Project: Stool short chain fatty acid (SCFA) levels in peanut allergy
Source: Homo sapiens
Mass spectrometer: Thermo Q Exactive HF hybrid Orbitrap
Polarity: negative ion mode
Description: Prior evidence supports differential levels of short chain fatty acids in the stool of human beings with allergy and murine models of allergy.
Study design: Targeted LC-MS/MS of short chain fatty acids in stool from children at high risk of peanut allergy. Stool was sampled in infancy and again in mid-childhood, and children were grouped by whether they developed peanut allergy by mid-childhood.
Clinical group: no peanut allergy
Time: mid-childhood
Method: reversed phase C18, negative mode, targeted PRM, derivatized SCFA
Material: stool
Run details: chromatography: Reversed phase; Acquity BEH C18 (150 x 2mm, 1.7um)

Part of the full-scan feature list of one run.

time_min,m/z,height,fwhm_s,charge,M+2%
10.83,383.134,8.4e3,15,-,-
10.83,321.153,6.5e3,6,-,-
10.83,343.079,1.1e4,2,-,-
10.83,182.988,7.4e3,6,-,-
10.83,344.161,6.3e3,2,-,-
10.83,174.913,1.3e4,5,-,-
10.83,266.947,1.0e4,4,-,-
10.83,323.993,7.6e3,2,-,-
10.83,168.835,6.7e3,6,-,-
10.83,265.910,5.9e3,2,-,-
10.84,167.835,1.6e4,19,-,-
10.84,244.985,6.7e3,6,-,-
10.84,237.944,6.6e3,2,-,-
10.84,254.905,6.0e3,6,-,-
10.84,299.062,1.8e4,2,-,-
10.84,194.905,8.6e3,7,-,-
10.84,248.899,6.2e3,2,-,-
10.84,228.993,5.8e3,2,-,-
10.85,272.044,1.4e4,3,-,-
10.85,197.922,6.8e3,3,-,-
10.85,291.106,6.3e3,4,-,-
10.85,259.816,7.8e3,9,-,-
10.85,305.118,7.2e3,2,-,-
10.86,325.287,1.6e4,8,-,-
10.86,325.082,1.3e4,1,-,-
10.86,257.175,1.0e4,7,-,-
10.86,255.121,9.1e3,3,-,-
10.86,174.915,9.1e3,1,-,-
10.86,278.133,8.7e3,2,-,-
10.86,172.829,7.1e3,6,-,-
10.86,229.180,6.6e3,3,-,-
10.86,356.228,2.2e4,3,-,-
10.86,196.943,6.4e3,12,-,-
10.86,187.941,6.3e3,3,-,-
10.86,430.928,5.9e3,2,-,-
10.86,271.155,5.8e3,3,-,-
10.87,271.191,1.8e4,4,-,-
10.87,239.128,8.3e3,12,-,-
10.87,209.934,7.2e3,31,-,-
10.87,162.018,6.9e3,4,-,-
10.87,235.989,6.3e3,6,-,-
10.87,257.139,6.2e3,12,-,-
10.87,324.139,8.6e3,1,-,-
10.88,174.996,1.3e4,6,-,-
10.88,194.089,6.7e3,3,-,-
10.88,236.103,5.9e3,2,-,-
10.88,169.049,5.9e3,4,-,-
10.88,327.217,5.7e3,4,-,-
10.88,386.172,7.4e3,3,-,-
10.88,314.923,6.6e3,4,-,-
10.88,248.899,6.6e3,4,-,-
10.88,199.097,6.6e3,7,-,-
10.89,215.009,2.3e4,3,-,-
10.89,272.597,5.9e3,6,-,-
10.90,343.139,1.0e4,3,-,-
10.90,481.042,6.8e3,2,-,-
10.90,274.885,6.5e3,6,-,-
10.90,224.882,6.5e3,6,-,-
10.90,367.906,6.2e3,3,-,-
10.90,279.106,6.1e3,6,-,-
10.90,392.869,6.0e3,2,-,-
10.90,471.116,7.8e3,2,-,-
10.90,475.128,7.6e3,2,-,-
10.91,481.145,1.8e4,3,-,-
10.91,403.129,8.9e3,3,-,-
10.91,475.138,7.8e3,7,-,-
10.91,339.127,6.3e3,4,-,-
10.92,151.039,6.9e3,6,-,-
10.92,317.830,6.1e3,1,-,-
10.92,333.129,1.2e4,3,-,-
10.92,174.001,6.0e3,9,-,-
10.93,388.891,7.1e3,9,-,-
10.93,322.904,5.8e3,3,-,-
10.93,448.146,6.3e3,2,-,-
10.93,218.934,6.2e3,4,-,-
10.94,325.111,6.3e3,3,-,-
10.94,385.938,5.7e3,3,-,-
10.94,210.063,7.6e3,2,-,-
10.94,185.081,6.7e3,2,-,-
10.95,255.160,1.4e4,3,-,-
10.95,370.140,7.4e3,3,-,-
10.95,333.135,7.2e3,4,-,-
10.95,297.047,7.0e3,2,-,-
10.95,311.071,6.8e3,10,-,-
10.95,269.154,1.0e4,3,-,-
10.95,361.063,8.8e3,2,-,-
10.95,305.917,6.6e3,4,-,-
10.95,355.139,6.6e3,1,-,-
10.95,159.981,5.7e3,6,-,-
10.95,396.146,6.2e3,9,-,-
10.95,254.905,6.1e3,3,-,-
10.96,292.986,7.4e3,2,-,-
10.96,269.052,2.1e4,3,-,-
10.96,242.033,8.3e3,2,-,-
10.98,359.243,6.8e3,1,-,-
